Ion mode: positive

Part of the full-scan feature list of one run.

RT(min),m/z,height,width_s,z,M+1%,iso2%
16.03,663.664,3.0e1,7,-,-,-
16.03,558.511,2.9e1,8,-,-,-
16.03,625.660,2.4e1,4,-,-,-
16.03,643.599,2.3e1,4,-,-,-
16.03,391.289,1.9e1,6,-,-,-
16.03,939.605,1.4e1,10,-,-,-
16.04,616.584,4.8e1,15,-,-,-
16.04,551.537,3.1e1,5,-,-,-
16.04,537.520,2.8e1,7,-,-,-
16.04,717.713,1.5e1,4,-,-,-
16.05,652.657,4.6e1,3,-,-,-
16.05,664.672,4.2e1,14,-,-,-
16.05,522.507,4.0e1,14,-,-,-
16.05,659.628,3.5e1,15,-,-,-
16.05,617.588,3.4e1,10,-,-,-
16.05,666.690,3.0e1,6,-,-,-
16.05,514.525,2.6e1,4,-,-,-
16.05,783.593,2.4e1,4,-,-,-
16.05,484.385,2.2e1,5,-,-,-
16.05,506.478,2.1e1,6,-,-,-
16.05,758.733,1.8e1,7,-,-,-
16.05,619.445,1.5e1,4,-,-,-
16.06,574.536,4.3e1,5,-,-,-
16.06,526.536,3.9e1,4,-,-,-
16.06,678.694,3.6e1,8,-,-,-
16.06,141.985,3.5e1,4,-,-,-
16.06,647.619,3.3e1,7,-,-,-
16.06,563.536,3.1e1,3,-,-,-
16.06,641.597,2.3e1,3,-,-,-
16.06,718.705,2.3e1,5,-,-,-
16.06,613.541,2.0e1,5,-,-,-
16.06,722.714,1.5e1,3,-,-,-
16.07,569.588,2.6e1,7,-,-,-
16.07,583.593,2.6e1,4,-,-,-
16.07,732.748,1.6e1,5,-,-,-
16.07,786.607,1.2e1,5,-,-,-
16.08,184.993,5.2e1,3,-,-,-
16.08,686.663,3.5e1,4,1,54,-
16.08,587.540,3.1e1,5,-,-,-
16.08,756.569,2.9e1,8,-,-,-
16.08,384.357,1.7e1,4,-,-,-
16.08,142.996,1.5e1,16,-,-,-
16.08,740.688,1.1e1,5,-,-,-
16.08,619.592,3.7e1,5,-,-,-
16.08,575.536,3.1e1,11,-,-,-
16.08,546.511,2.9e1,6,-,-,-
16.08,714.688,2.1e1,4,-,-,-
16.08,927.256,2.1e1,9,-,-,-
16.08,716.704,2.0e1,7,-,-,-
16.08,507.467,1.8e1,4,-,-,-
16.08,751.528,1.8e1,4,-,-,-
16.08,341.273,1.7e1,6,-,-,-
16.08,625.551,1.7e1,5,-,-,-
16.08,598.637,1.7e1,4,-,-,-
16.09,562.545,4.5e1,6,-,-,-
16.09,603.567,4.1e1,29,-,-,-
16.09,520.484,2.9e1,6,-,-,-
16.09,702.693,2.6e1,7,-,-,-
16.09,671.624,2.3e1,4,-,-,-
16.09,928.248,2.1e1,4,-,-,-
16.09,681.707,1.8e1,4,-,-,-
16.10,628.579,3.9e1,7,-,-,-
16.10,399.301,3.2e1,5,-,-,-
16.10,245.888,1.9e1,4,-,-,-
16.11,524.514,4.2e1,4,-,-,-
16.11,512.522,3.8e1,27,-,-,-
16.11,111.522,3.7e1,10,-,-,-
16.11,541.559,2.6e1,16,-,-,-
16.11,186.983,2.2e1,5,-,-,-
16.11,250.180,1.4e1,4,-,-,-
16.12,646.628,5.5e1,7,-,-,-
16.12,624.638,5.3e1,7,-,-,-
16.12,644.602,4.3e1,4,-,-,-
16.12,609.607,4.2e1,7,-,-,-
16.12,553.559,4.1e1,14,-,-,-
16.12,508.486,3.0e1,3,-,-,-
16.12,631.586,3.0e1,5,-,-,-
16.12,478.436,1.3e1,5,-,-,-
16.12,124.088,9.3e0,3,-,-,-
16.13,538.545,5.1e1,7,-,-,-
16.13,588.562,3.8e1,6,-,-,-
16.13,600.552,3.7e1,5,-,-,-
16.13,525.525,2.4e1,5,-,-,-
16.13,573.505,3.0e1,4,-,-,-
16.13,103.961,2.6e1,20,-,-,-
16.13,783.569,2.2e1,5,-,-,-
16.13,115.970,1.1e1,9,-,-,-
16.14,596.606,5.5e1,7,-,-,-
16.14,602.561,4.8e1,16,-,-,-
16.14,658.622,3.8e1,5,-,-,-
16.14,678.686,3.4e1,4,-,-,-
16.14,661.639,3.2e1,4,-,-,-
16.14,659.626,3.0e1,4,-,-,-
16.14,601.543,2.6e1,3,-,-,-
16.14,407.336,2.2e1,5,-,-,-
16.14,223.994,2.0e1,17,-,-,-
16.14,717.557,1.6e1,6,-,-,-
16.14,730.738,1.6e1,8,-,-,-
16.14,486.500,1.2e1,6,-,-,-
16.15,596.616,5.3e1,5,-,-,-
